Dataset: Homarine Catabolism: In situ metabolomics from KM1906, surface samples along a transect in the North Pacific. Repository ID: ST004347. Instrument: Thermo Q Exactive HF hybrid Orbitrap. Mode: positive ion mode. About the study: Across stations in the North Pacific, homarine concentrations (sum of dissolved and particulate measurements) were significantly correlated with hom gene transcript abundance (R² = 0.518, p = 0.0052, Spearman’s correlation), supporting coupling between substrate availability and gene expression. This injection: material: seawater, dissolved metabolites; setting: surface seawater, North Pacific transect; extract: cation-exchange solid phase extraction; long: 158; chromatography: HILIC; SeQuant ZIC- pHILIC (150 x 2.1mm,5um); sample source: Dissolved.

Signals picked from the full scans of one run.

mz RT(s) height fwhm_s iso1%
213.113 135 2.6e4 16 -
255.075 135 2.6e4 51 -
199.097 135 2.4e4 7 -
251.139 135 2.4e4 4 -
243.171 135 2.4e4 4 -
140.082 135 2.3e4 13 -
127.075 135 2.3e4 14 -
242.139 135 2.2e4 8 -
258.170 135 2.1e4 8 -
228.160 135 2.0e4 5 -
197.071 135 2.0e4 25 -
179.082 135 2.0e4 5 -
207.113 135 2.0e4 6 -
315.301 136 6.4e4 10 -
152.071 136 6.1e4 12 -
202.144 136 6.0e4 6 -
211.108 136 5.3e4 9 -
315.158 136 4.6e4 4 -
154.086 136 4.0e4 9 -
191.111 136 3.9e4 24 -
276.157 136 3.9e4 5 -
82.066 136 3.8e4 15 -
280.176 136 3.7e4 10 -
212.128 136 3.5e4 5 -
213.123 136 3.4e4 6 -
316.285 136 3.4e4 6 -
328.164 136 3.0e4 10 -
265.095 136 2.6e4 17 -
141.102 136 2.6e4 16 -
139.075 136 2.4e4 12 -
256.154 136 2.3e4 6 -
164.107 136 2.3e4 10 -
254.139 136 2.2e4 10 -
149.096 136 2.2e4 7 -
173.129 137 3.4e4 10 -
191.084 137 3.2e4 6 -
112.087 137 2.8e4 50 -
125.082 137 2.0e4 19 -
284.978 137 2.0e4 9 -
97.992 138 3.9e4 15 -
162.985 138 2.0e4 16 -
148.035 138 1.7e4 11 -
139.018 139 6.9e4 28 -
256.059 140 3.0e4 32 -
188.027 140 2.1e4 12 -
117.139 140 1.7e4 54 -
234.918 141 2.9e4 34 -
120.056 142 5.2e4 11 -
96.056 142 5.1e4 17 -
329.280 142 3.7e4 41 -
212.033 143 4.0e4 33 -
107.061 143 4.0e4 12 -
110.072 143 3.5e4 31 -
122.024 143 3.0e4 22 -
111.067 143 2.9e4 36 -
106.066 143 2.7e4 11 -
123.041 143 2.6e4 28 -
150.128 143 2.4e4 17 -
109.076 143 2.3e4 58 -
120.081 143 2.1e4 18 -
322.910 143 1.9e4 75 -
252.025 143 1.9e4 32 -
134.097 143 1.9e4 16 -
330.264 143 1.8e4 29 -
445.165 143 1.7e4 8 -
78.956 143 1.7e4 21 -
196.081 143 1.6e4 13 -
111.056 143 6.3e4 26 -
84.081 143 3.0e4 26 -
243.055 143 2.8e4 82 -
91.051 143 2.7e4 74 -
137.057 143 2.2e4 6 -
218.936 143 2.1e4 35 -
166.975 143 2.0e4 21 -
71.050 143 1.8e4 27 -
80.948 143 1.7e4 12 -
199.054 143 1.6e4 21 -
136.112 143 1.6e4 25 -
124.039 143 1.6e4 19 -
144.928 144 4.9e4 42 -
104.107 144 2.2e4 89 -
384.146 144 2.0e4 14 -
112.112 144 1.8e4 45 -
493.328 144 1.8e4 13 -
77.039 146 2.4e4 106 -
156.991 147 1.7e4 116 -
158.097 148 2.0e4 94 -
73.065 148 1.9e4 9 -
181.097 148 1.8e4 16 -
72.045 149 2.1e4 22 -
319.055 150 1.7e4 39 -
286.117 151 7.6e4 127 -
168.946 151 3.7e4 33 -
355.934 151 3.3e4 24 -
135.055 151 1.5e4 15 -
302.306 151 1.5e4 28 -
186.055 151 1.5e4 20 -
157.097 152 2.5e4 75 -
126.066 152 2.2e4 33 -
391.961 152 1.9e4 31 -
84.045 152 1.7e4 26 -
195.113 152 1.6e4 19 -
155.082 152 1.5e4 65 -
151.012 152 1.5e4 21 -
353.936 153 7.2e4 21 -
149.014 153 2.9e4 14 -
226.211 153 2.1e4 43 -
460.270 153 1.6e4 7 -
278.903 154 2.9e4 27 -
145.097 154 2.1e4 24 -
398.994 154 1.9e4 19 -
136.062 155 1.8e4 29 -
315.191 157 5.8e4 49 -
184.038 157 1.7e4 95 -
163.039 158 4.0e4 14 -
123.056 158 3.7e4 32 -
184.061 158 1.9e4 22 -
227.305 158 1.8e4 21 -
240.918 158 1.7e4 17 -
181.015 158 1.6e4 9 -
121.040 159 2.4e4 36 -
60.058 159 1.9e4 32 -
140.071 160 2.6e4 32 -
101.060 160 2.1e4 23 -
251.223 160 1.9e4 160 -
86.084 160 1.7e4 41 -
138.055 161 4.4e4 105 -
124.097 161 2.8e4 10 -
261.143 161 1.6e4 28 -
211.200 161 1.5e4 27 -
84.056 162 4.3e4 25 -
125.082 162 1.7e4 31 -
134.090 162 1.6e4 16 -
313.177 163 2.9e4 63 -
169.086 163 1.6e4 14 -
105.034 163 1.5e4 21 -
192.096 164 4.8e4 41 -
396.916 164 2.9e4 52 -
95.019 164 2.2e4 32 -
709.516 164 1.9e4 21 -
288.253 164 1.5e4 21 -
115.051 165 1.7e4 11 -
394.353 165 1.7e4 9 -
140.082 166 1.6e4 15 -
360.248 167 5.6e4 41 -
384.146 167 1.5e4 20 -
209.013 167 1.5e4 17 -
114.105 168 2.3e4 79 -
193.102 168 2.2e4 48 -
354.994 168 1.8e4 21 -
168.123 168 1.7e4 6 -
425.267 168 1.6e4 7 -
343.154 170 1.6e4 7 -
359.054 171 1.8e4 11 -
318.300 173 1.5e4 36 -
69.045 174 4.7e4 16 -
125.096 174 1.5e4 7 -
338.056 174 1.8e4 45 -
263.042 174 1.8e4 17 -
389.090 174 1.7e4 14 -
131.075 175 7.0e4 21 -
181.015 175 1.7e4 13 -
394.353 175 1.6e4 38 -
318.028 176 3.8e4 154 -
391.961 176 1.6e4 5 -
437.346 176 1.6e4 28 -
198.149 177 1.6e4 27 -
105.034 177 1.6e4 51 -
334.310 177 1.6e4 14 -
147.077 178 1.6e4 24 -
191.013 179 2.5e4 25 -
371.327 179 1.6e4 26 -
213.065 179 1.5e4 26 -
250.051 180 3.7e4 31 -
153.057 180 2.7e4 17 -
65.027 181 1.5e4 13 -
216.066 182 7.0e4 29 -
316.285 182 1.4e4 10 -
474.894 183 2.9e4 67 -
233.186 183 2.3e4 34 -
482.406 183 1.7e4 59 -
148.097 183 1.4e4 19 -
112.062 184 6.4e4 16 -
159.113 184 1.6e4 10 -
153.066 184 1.5e4 8 -
104.037 184 1.5e4 15 -
227.300 185 1.8e4 17 -
193.095 186 2.0e4 54 -
160.133 186 1.8e4 55 -
330.264 186 1.6e4 38 -
259.022 186 1.6e4 23 -
478.865 187 2.3e4 108 -
382.877 187 1.9e4 50 -
125.096 187 1.6e4 12 -
106.066 187 1.5e4 21 -
101.060 188 1.8e4 39 -
399.395 188 1.5e4 32 -
208.935 189 1.8e4 50 -
167.082 189 1.5e4 16 -
261.144 189 1.5e4 24 -
